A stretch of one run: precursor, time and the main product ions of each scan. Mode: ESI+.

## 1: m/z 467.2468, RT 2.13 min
449.1785 ... 100
450.1841 ... 26

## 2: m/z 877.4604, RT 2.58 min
877.4605 ... 100
181.0493 ... 2
845.4481 ... 1
81.0345 ... 1

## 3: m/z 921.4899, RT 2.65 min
921.4871 ... 100
181.0522 ... 1
151.0406 ... 1
137.0615 ... 1

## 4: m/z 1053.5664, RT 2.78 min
1053.5656 ... 100

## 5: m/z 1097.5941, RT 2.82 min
1097.5917 ... 100
181.0508 ... 1
917.4295 ... 1
79.0555 ... 1

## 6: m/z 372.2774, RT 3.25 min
99.0445 ... 100
291.1999 ... 94
86.0970 ... 70
125.0962 ... 67
273.1845 ... 63
107.0858 ... 54
123.0807 ... 54
95.0861 ... 53
135.0805 ... 50
131.0492 ... 49
111.0808 ... 49
109.0651 ... 49
311.2267 ... 44
127.0756 ... 43
147.1167 ... 43
173.0599 ... 41
93.0704 ... 40
143.1068 ... 39
95.0497 ... 39
107.0495 ... 39
149.0980 ... 38
119.0858 ... 38
155.1068 ... 37
153.0911 ... 36
109.1015 ... 36
81.0705 ... 36
167.0703 ... 35
133.1011 ... 35
97.0653 ... 34
167.1065 ... 34
137.0597 ... 33
114.0914 ... 33
183.1015 ... 33
193.1593 ... 33
309.2108 ... 33
197.0603 ... 33

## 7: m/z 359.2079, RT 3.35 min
125.0962 ... 100
83.0861 ... 98
143.0703 ... 96
99.0445 ... 87
111.0808 ... 78
167.0704 ... 74
107.0859 ... 73
209.1171 ... 72
97.1016 ... 65
95.0860 ... 63
181.0497 ... 62
359.2128 ... 62
279.1950 ... 62
109.0651 ... 55
93.0704 ... 54
123.0807 ... 54
97.0653 ... 53
155.1067 ... 50
245.1377 ... 46
79.0549 ... 46
125.0599 ... 45
109.1015 ... 44
135.0803 ... 43
81.0705 ... 42
95.0496 ... 41
209.1532 ... 40
295.1898 ... 39
133.1014 ... 38
147.1167 ... 37
127.1119 ... 35
119.0857 ... 35
163.1117 ... 35
181.0856 ... 34
175.0984 ... 34
153.0908 ... 33
153.0547 ... 33

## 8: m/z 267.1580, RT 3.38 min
99.0457 ... 100
249.1482 ... 100
107.0872 ... 87
123.0822 ... 83
209.1205 ... 77
109.0665 ... 76
121.1030 ... 75
95.0871 ... 74
81.0713 ... 73
93.0714 ... 70
163.1140 ... 67
191.1066 ... 62
231.1380 ... 60
145.1033 ... 60
85.0663 ... 58
135.0823 ... 57
97.0664 ... 55
111.0821 ... 53
125.0979 ... 52
189.1273 ... 52
251.1783 ... 52
105.0716 ... 51
101.0614 ... 51
149.0983 ... 50
167.1091 ... 49
119.0873 ... 47
205.1257 ... 46
95.0507 ... 45
133.1030 ... 45
125.0599 ... 44
207.1380 ... 43
173.0960 ... 41
109.1028 ... 41
83.0506 ... 39
127.0772 ... 37
139.0754 ... 37

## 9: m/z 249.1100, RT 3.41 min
249.1138 ... 100
107.0495 ... 15
93.0704 ... 13
133.1011 ... 12
173.0961 ... 11
123.0807 ... 11
99.0445 ... 10
145.1012 ... 10
109.0651 ... 9
107.0858 ... 9
95.0859 ... 9
85.0654 ... 8
233.1530 ... 8
81.0705 ... 8
105.0703 ... 8
191.1067 ... 8
135.0804 ... 7
125.0963 ... 7
131.0857 ... 7
121.0650 ... 7
187.1116 ... 7
151.1117 ... 7
233.1170 ... 7
175.1118 ... 7
215.1069 ... 7
121.1015 ... 6
119.0856 ... 6
163.1116 ... 6
149.0962 ... 6
231.1381 ... 6
111.0808 ... 6
147.1167 ... 6
157.1013 ... 6
169.1220 ... 6
158.9963 ... 5
95.0496 ... 5

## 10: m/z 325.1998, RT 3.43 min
95.0860 ... 100
123.0807 ... 96
183.1016 ... 89
107.0859 ... 85
99.0445 ... 83
93.0704 ... 77
109.0652 ... 72
125.0963 ... 70
91.0548 ... 67
81.0705 ... 66
127.1119 ... 65
95.0497 ... 64
97.0652 ... 64
135.0805 ... 63
137.0962 ... 61
163.1117 ... 61
86.0970 ... 59
109.1015 ... 58
121.1015 ... 57
267.1592 ... 56
325.2035 ... 56
289.1794 ... 55
119.0857 ... 55
137.0599 ... 53
83.0498 ... 52
149.0962 ... 52
153.0909 ... 49
155.1066 ... 49
105.0704 ... 48
111.0808 ... 47
147.1168 ... 46
133.1012 ... 46
307.1896 ... 45
165.0911 ... 44
99.0808 ... 42
145.1011 ... 42

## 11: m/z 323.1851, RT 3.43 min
323.1828 ... 100
135.0805 ... 28
99.0445 ... 22
109.0651 ... 20
123.0805 ... 17
95.0860 ... 16
107.0860 ... 16
125.0963 ... 16
153.0910 ... 15
93.0703 ... 14
81.0705 ... 13
149.0964 ... 13
83.0498 ... 13
133.1014 ... 12
119.0859 ... 12
91.0547 ... 12
289.1843 ... 12
137.0962 ... 12
86.0970 ... 12
97.0653 ... 12
111.0807 ... 12
95.0496 ... 11
121.1015 ... 11
305.1792 ... 11
127.1118 ... 11
105.0704 ... 11
151.1118 ... 11
109.1015 ... 11
161.0962 ... 10
163.1118 ... 10
165.0910 ... 10
307.1949 ... 10
145.1013 ... 10
139.0755 ... 9
155.1066 ... 9
179.1066 ... 9

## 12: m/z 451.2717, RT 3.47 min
451.2696 ... 100
433.2599 ... 6
335.1852 ... 5
393.2257 ... 5
125.0964 ... 4
137.0597 ... 4
89.0602 ... 4
99.0445 ... 4
123.0807 ... 3
109.0652 ... 3
107.0860 ... 3
251.1251 ... 3
95.0860 ... 3
165.0908 ... 3
111.0808 ... 3
135.0806 ... 3
95.0497 ... 2
119.0858 ... 2
133.0860 ... 2
133.1009 ... 2
145.1012 ... 2
245.1370 ... 2
149.0958 ... 2
83.0860 ... 2
127.0754 ... 2
93.0703 ... 2
123.0439 ... 2
153.0911 ... 2
121.1014 ... 2
83.0497 ... 2
434.2628 ... 2
223.1324 ... 2
183.1026 ... 2
309.1691 ... 2
137.0959 ... 2
125.0601 ... 2

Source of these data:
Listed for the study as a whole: Homo sapiens, environmental samples
Acquired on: Orbitrap (Q-Exactive)
Preparation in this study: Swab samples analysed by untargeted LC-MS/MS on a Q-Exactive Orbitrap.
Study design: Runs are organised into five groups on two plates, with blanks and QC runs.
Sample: material: swab
